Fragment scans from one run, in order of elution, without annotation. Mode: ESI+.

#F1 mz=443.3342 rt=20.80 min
strong (>30%): 443.334
medium (5-30%): 59.060 80.947 101.059 101.072 170.970 180.096 183.103 184.985 194.992 226.952 441.352 441.369

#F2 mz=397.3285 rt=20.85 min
strong (>30%): 397.330
weak (<5%): 72.082 81.017 81.071 86.096 94.026 95.032 96.992 136.073 142.940 150.086 155.088 164.103 182.096 192.098 195.121 201.049 203.031 341.263 342.269 384.208 395.320

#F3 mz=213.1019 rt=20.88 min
strong (>30%): 169.075 170.085 198.080 213.104
medium (5-30%): 102.045 103.055 115.055 116.062 144.069 144.082 155.062 170.071 171.088 199.086
weak (<5%): 80.948 118.066 154.063 171.130

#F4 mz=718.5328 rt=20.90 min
strong (>30%): 226.951 577.519 578.519
medium (5-30%): 57.069 69.069 71.085 81.069 90.977 93.068 95.088 156.954 158.962 162.050 242.924 246.200 266.260 292.927 294.940 362.930 377.062 575.496 576.505

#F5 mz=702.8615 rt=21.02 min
strong (>30%): 90.977 158.964 226.951
medium (5-30%): 64.977 81.072 95.083 156.955 158.948 162.941 175.098 184.889 292.932 362.928 430.915 496.898 542.475 644.352
weak (<5%): 62.981 89.062 195.010 255.976 261.079

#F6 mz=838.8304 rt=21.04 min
strong (>30%): 90.977 156.956 158.963 226.951 362.926
medium (5-30%): 164.921 193.028 224.941 269.999 275.124 292.928 294.939 306.945 351.048 363.006 373.043 428.901 430.913 488.875 630.899 648.436 837.218

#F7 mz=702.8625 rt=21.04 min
strong (>30%): 90.976 226.952
medium (5-30%): 105.073 133.087 156.954 158.966 224.942 294.938 362.928 375.283 538.292 563.496 700.453
weak (<5%): 126.969 135.004 153.128 250.909 252.971 260.032 292.924 296.995 364.928

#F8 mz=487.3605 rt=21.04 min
strong (>30%): 487.363
medium (5-30%): 80.947 81.019 90.976 107.970 115.052 122.094 131.075 156.952 158.964 162.130 176.960 194.115 195.125 214.912 216.925 224.943 226.954 244.156 244.940 290.919 346.252

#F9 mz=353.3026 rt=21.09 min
strong (>30%): 61.010 81.019 194.116 353.303
medium (5-30%): 55.052 80.947 82.944 90.977 91.979 94.027 99.063 108.041 109.050 111.068 113.078 122.056 150.086 158.965 159.103 195.115 210.111 263.111

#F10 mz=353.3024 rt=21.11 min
strong (>30%): 81.019 194.115 353.304
medium (5-30%): 80.947 90.977 94.027 150.090 165.113 216.923
weak (<5%): 61.010 69.070 99.046 101.042 108.044 109.053 113.080 136.069 158.965 194.129 195.121 210.110 295.114

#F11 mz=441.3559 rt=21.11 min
strong (>30%): 441.356
medium (5-30%): 80.948 142.938 170.970 235.099 258.223 275.114 371.158 373.988 401.282 403.228 424.297
weak (<5%): 136.850 169.985 174.122 191.053 241.011 307.249 314.215 326.915 365.289 394.209

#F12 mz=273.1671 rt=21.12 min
strong (>30%): 273.168
medium (5-30%): 70.065 73.031 103.052 109.068 118.066 120.048 123.117 130.065 139.111 140.070 145.083 146.061 158.060 159.067 172.074 175.061 176.064 184.891 187.101 201.072 205.081

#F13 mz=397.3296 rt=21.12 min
strong (>30%): 397.330
medium (5-30%): 59.061 69.044 94.027 95.009 98.097 102.128 135.004 165.113 171.117 176.997 368.727
weak (<5%): 81.018 376.031 381.242

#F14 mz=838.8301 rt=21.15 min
strong (>30%): 90.976 226.951 362.926
medium (5-30%): 82.944 124.940 156.953 158.965 161.018 162.051 165.111 175.038 222.907 292.930 296.024 308.900 311.009 313.134 363.934 430.913 498.899 537.528 836.791

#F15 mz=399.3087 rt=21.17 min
strong (>30%): 399.307
medium (5-30%): 59.060 69.045 69.069 81.018 94.028 95.011 97.101 122.057 149.122 185.136 199.134 258.133 290.154 311.287 353.201

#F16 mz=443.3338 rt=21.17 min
strong (>30%): 443.334
medium (5-30%): 90.985 97.064 137.134 158.093 249.147 330.108
weak (<5%): 144.935 164.921 309.113 377.232 441.347

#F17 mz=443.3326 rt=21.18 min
strong (>30%): 443.335
medium (5-30%): 114.092 172.927 172.963 182.097 215.107 238.960 260.140
weak (<5%): 80.947 90.978 157.090 159.966 177.114 216.176 358.253 426.280

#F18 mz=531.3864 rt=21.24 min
strong (>30%): 531.389
medium (5-30%): 90.977 101.076 135.003 156.954 191.027 192.038 193.020 200.948 201.959 216.920 224.141 226.953 282.222 285.178 289.186 329.246 378.222 441.230 529.413
weak (<5%): 209.125 407.709

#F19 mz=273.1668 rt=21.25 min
strong (>30%): 159.068 172.076 273.166
medium (5-30%): 60.043 67.053 77.010 80.948 82.945 111.046 117.842 144.044 146.062 151.980 173.079 174.088 184.065 186.095
weak (<5%): 117.069

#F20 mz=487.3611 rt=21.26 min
strong (>30%): 487.363
medium (5-30%): 59.060 80.949 90.975 117.068 135.116 150.089 156.955 158.963 164.105 174.088 191.073 194.121 216.925 226.950 283.091 350.227 414.314 450.335 485.485
weak (<5%): 122.063 352.255

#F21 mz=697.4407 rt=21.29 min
strong (>30%): 697.440
medium (5-30%): 695.441
weak (<5%): 93.068 133.088 156.957 172.938 198.086 223.134 224.944 226.950 232.089 296.238 340.204 362.928 377.105 388.310 394.346 402.309 532.161 561.268 658.411 695.629

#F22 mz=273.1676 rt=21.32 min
strong (>30%): 273.167
medium (5-30%): 66.034 80.948 82.950 91.052 105.034 116.072 117.057 130.064 146.060 156.955 158.060 159.068 167.062 185.076 197.073

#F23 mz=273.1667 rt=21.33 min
strong (>30%): 159.067 273.167
medium (5-30%): 68.013 130.064 133.066 158.061 160.011 160.071 161.073 169.122 172.080 173.083 184.904 186.091 188.058 212.146

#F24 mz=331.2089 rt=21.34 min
strong (>30%): 331.209
medium (5-30%): 54.041 57.069 85.039 98.985 120.080 158.094 170.097 171.105 175.996 192.936 213.061 216.929 261.156 275.840 299.157 300.157 301.169 315.184 329.149
weak (<5%): 245.095

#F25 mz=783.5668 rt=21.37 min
strong (>30%): 226.951 393.297 394.302 413.268 414.269
medium (5-30%): 87.097 90.979 106.954 133.085 156.079 156.954 158.964 184.071 184.985 218.923 242.925 292.930 300.900 350.878 592.844 723.490 781.539

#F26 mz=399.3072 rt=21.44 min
strong (>30%): 399.307
medium (5-30%): 72.086 90.993 94.025 97.100 128.954 135.005 137.110 140.961 143.072 156.960 165.112 173.095 198.125 210.110 221.229 311.152
weak (<5%): 175.033 199.131 327.248

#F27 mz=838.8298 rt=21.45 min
strong (>30%): 90.976 226.951
medium (5-30%): 156.954 158.965 165.113 242.189 294.939 360.915 362.930 381.029 430.913 431.914 432.918
weak (<5%): 133.081 172.927 185.116 330.205 363.929 488.874 508.868 774.790 821.562

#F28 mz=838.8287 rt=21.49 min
strong (>30%): 90.977 158.965 226.952 292.933
medium (5-30%): 95.090 101.071 123.057 156.955 158.019 159.115 189.055 198.973 241.068 255.137 292.953 308.866 357.144 360.915 362.926 400.892 430.914 663.860

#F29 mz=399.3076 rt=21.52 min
strong (>30%): 399.309
medium (5-30%): 81.011 81.018 128.953 129.989 130.067 149.074 156.957 158.097 158.966 165.110 194.114 198.128 205.083 231.087 337.190 355.224
weak (<5%): 153.075 218.907

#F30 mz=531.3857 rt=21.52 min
strong (>30%): 531.385
medium (5-30%): 64.976 90.979 101.071 134.097 136.116 156.953 158.969 190.161 190.911 203.178 214.092 226.954 360.268 411.290 416.333 419.331 421.276 475.256 488.432 529.425
weak (<5%): 127.086

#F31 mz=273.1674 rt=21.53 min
strong (>30%): 159.069 273.168
medium (5-30%): 68.012 90.975 102.056 104.009 120.044 123.083 130.064 144.046 146.050 146.060 156.953 172.077 174.081 175.067 200.988 227.027 237.176 258.124

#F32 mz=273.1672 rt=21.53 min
strong (>30%): 159.066 172.074 273.168
medium (5-30%): 80.946 120.045 130.066 132.043 144.044 156.957 157.083 158.059 160.071 173.076 188.073 189.078
weak (<5%): 136.008

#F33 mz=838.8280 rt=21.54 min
strong (>30%): 90.977 156.954 226.950 360.920 362.927 430.913
medium (5-30%): 85.998 145.100 147.117 158.962 174.966 187.148 216.922 248.100 252.971 295.939 387.187 428.904 496.898 565.278 779.446 836.570

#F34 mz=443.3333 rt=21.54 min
strong (>30%): 443.333
medium (5-30%): 67.054 90.976 156.956 163.001 172.930 172.966 203.077 210.128 238.956 240.913 291.197 330.143 352.153 357.113 370.225 407.241
weak (<5%): 101.115 205.048 261.134

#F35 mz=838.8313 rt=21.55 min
strong (>30%): 90.977 226.952
medium (5-30%): 128.953 134.023 137.011 156.954 158.965 162.938 174.111 194.114 224.944 292.928 294.942 360.917 362.178 362.934 428.901 430.915 496.891 590.768 671.530 836.571

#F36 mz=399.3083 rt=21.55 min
strong (>30%): 399.309
medium (5-30%): 81.018 123.067 129.984 129.994 156.953 158.964 165.115 186.056 203.086 213.103 236.125 249.108 271.120 296.133 298.216 369.095 381.218 397.330
weak (<5%): 128.955 329.206 382.305

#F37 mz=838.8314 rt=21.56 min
strong (>30%): 90.977 156.953 158.964 226.954 430.911
medium (5-30%): 91.979 104.994 156.986 187.148 188.039 223.169 228.956 242.926 292.925 325.175 362.928 364.930 430.932 476.870 496.890 498.911 836.510

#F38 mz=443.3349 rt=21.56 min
strong (>30%): 443.334
medium (5-30%): 101.070 148.114 172.929 175.016 197.112 208.079
weak (<5%): 185.115 218.094 239.110 249.143 306.005 308.178 397.302 413.266

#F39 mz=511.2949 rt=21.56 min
strong (>30%): 511.292
medium (5-30%): 89.059 90.978 121.088 159.104 170.975 171.088 174.128 181.958 201.143 218.100 224.941 238.958 242.191 259.131 315.161 315.287 357.242 381.334 387.298 393.300 466.299

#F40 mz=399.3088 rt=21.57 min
strong (>30%): 399.309
medium (5-30%): 59.059 73.027 94.027 97.069 101.070 108.041 120.057 120.081 136.078 144.933 165.112 192.108 209.087 210.114 219.960 236.149 247.226 249.144 287.111 366.165 369.200

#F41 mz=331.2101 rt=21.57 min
strong (>30%): 331.211
medium (5-30%): 50.981 84.044 98.983 102.076 123.082 130.066 145.091 158.099 162.089 166.101 172.106 205.083 245.132 286.145 301.168
weak (<5%): 209.107

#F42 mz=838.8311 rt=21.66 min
strong (>30%): 90.976 156.954 226.951
medium (5-30%): 80.948 81.020 142.937 144.935 158.963 184.923 195.996 224.944 292.926 294.936 362.926 430.912 496.894
weak (<5%): 70.065 170.965 308.148 428.908 465.258 689.940

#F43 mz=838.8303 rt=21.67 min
strong (>30%): 90.977 158.964 226.952 362.926
medium (5-30%): 98.917 142.090 156.954 224.941 292.929 294.940 296.991 298.026 356.925 430.915 476.740 836.516 837.081
weak (<5%): 147.080 197.079 226.979 237.111 509.352

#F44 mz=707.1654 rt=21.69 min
strong (>30%): 707.166
medium (5-30%): 226.951
weak (<5%): 57.037 57.069 59.058 90.978 101.073 105.070 106.951 115.075 132.985 144.930 197.081 216.918 223.067 228.957 232.909 242.922 309.031 404.200 437.782 705.526

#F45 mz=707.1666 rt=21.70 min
strong (>30%): 707.166
weak (<5%): 55.016 59.060 75.044 90.975 120.986 124.117 162.050 176.065 216.924 222.908 223.068 228.955 234.891 242.928 259.916 283.051 337.202 357.076 358.079 366.318 705.449

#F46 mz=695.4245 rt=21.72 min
strong (>30%): 226.951 695.427
medium (5-30%): 64.976 80.947 82.945 90.976 101.071 157.103 182.096 216.927 218.918 227.955 278.190 285.003 298.888 466.187 647.443 663.541 693.424 693.476 693.705
weak (<5%): 201.063

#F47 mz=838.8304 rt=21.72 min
strong (>30%): 90.977 158.963 226.951
medium (5-30%): 106.950 128.954 144.929 145.103 156.954 162.943 224.941 252.899 270.978 292.931 330.202 360.922 362.927 388.813 428.904 430.914 498.896 542.361 780.726

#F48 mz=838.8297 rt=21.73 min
strong (>30%): 90.977 156.953 158.965 226.951
medium (5-30%): 101.070 224.941 228.965 234.895 282.897 292.925 294.938 305.241 358.048 360.915 362.926 393.207 430.917 498.905 554.763
weak (<5%): 147.102 171.120 252.969

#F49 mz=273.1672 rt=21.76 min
strong (>30%): 159.068 273.166
medium (5-30%): 80.947 105.033 118.069 120.045 130.063 160.077 160.196 172.076 174.976 175.067 264.155

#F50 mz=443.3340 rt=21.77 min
strong (>30%): 443.335
medium (5-30%): 73.046 95.047 139.074 147.002 156.954 186.082 216.926 238.959 244.205 288.198 386.281
weak (<5%): 61.000 170.968 317.215 428.330 441.754

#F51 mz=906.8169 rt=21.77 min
strong (>30%): 90.977 158.965 226.951
medium (5-30%): 64.977 91.979 102.075 156.954 158.950 164.968 173.140 204.075 265.961 269.998 277.109 294.936 362.924 430.916 496.890 498.900 560.333 718.772 777.794

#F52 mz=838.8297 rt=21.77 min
strong (>30%): 90.976 226.952
medium (5-30%): 156.953 158.966 292.927 294.941 362.927 428.904 430.913
weak (<5%): 91.006 131.086 156.018 157.962 165.116 170.969 177.055 239.961 267.000 434.063 499.906 636.884 640.814

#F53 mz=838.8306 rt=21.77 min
strong (>30%): 90.977 226.952
medium (5-30%): 156.956 158.965 181.100 184.986 221.976 224.946 227.954 292.926 360.939 362.924 362.966 430.916 432.919 556.848 567.889 836.951
weak (<5%): 76.996 294.938 298.001 470.284

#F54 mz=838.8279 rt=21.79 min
strong (>30%): 90.977 226.952
medium (5-30%): 80.947 156.955 158.098 158.964 176.999 202.988 205.090 224.942 227.956 292.928 294.939 352.983 362.925 387.159 430.913 496.884 619.308
weak (<5%): 83.086 514.857 593.464

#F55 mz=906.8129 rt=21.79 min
strong (>30%): 90.977 156.955 226.951
medium (5-30%): 128.953 140.066 150.931 158.965 164.918 165.108 203.064 227.954 253.877 257.085 292.932 294.941 298.884 360.915 362.927 363.927 430.910 498.903 866.587

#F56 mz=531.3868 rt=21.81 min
strong (>30%): 531.388
medium (5-30%): 90.978 95.086 158.964 159.071 175.136 176.990 180.094 184.985 186.125 193.074 201.165 222.127 226.950 226.970 259.054 267.128 269.145 316.202 513.329
weak (<5%): 242.008 362.247

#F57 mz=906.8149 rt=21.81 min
strong (>30%): 90.977 156.954 226.952
medium (5-30%): 91.001 106.950 131.012 158.965 162.052 184.989 292.924 294.935 317.129 361.922 362.925 363.933 428.905 430.914 482.951 566.907 829.495
weak (<5%): 98.922 134.018

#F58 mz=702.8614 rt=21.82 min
strong (>30%): 90.976 226.951
medium (5-30%): 156.955 158.964 224.943 228.955 292.930 294.935 362.924
weak (<5%): 80.948 133.084 134.019 157.960 158.098 300.890 364.012 560.341 663.683 700.552 700.572 700.680 700.803

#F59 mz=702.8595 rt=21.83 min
strong (>30%): 90.976 226.952
medium (5-30%): 156.955 158.964 214.157 224.941 227.953 292.929 294.941 362.925
weak (<5%): 69.069 120.988 157.102 158.951 175.034 175.130 178.112 192.001 297.101 430.914 683.624 683.746

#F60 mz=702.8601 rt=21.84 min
strong (>30%): 90.976 226.952
medium (5-30%): 156.954 158.964 227.954 292.931
weak (<5%): 46.063 99.080 101.097 177.062 224.939 224.961 289.135 294.937 294.952 362.926 428.902 646.395 667.483 700.667 700.685 700.826

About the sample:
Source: Pseudomonas aeruginosa
Acquired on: timsTOF Pro
Run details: medium: LB medium; extract: methanol; method: reversed-phase C18 LC-MS, ESI positive, timsTOF Pro; material: bacterial cell pellet; time: grown to OD600 about 2; strain: isolate Psae1837
Data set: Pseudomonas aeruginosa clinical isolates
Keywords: Pseudomonas aeruginosa
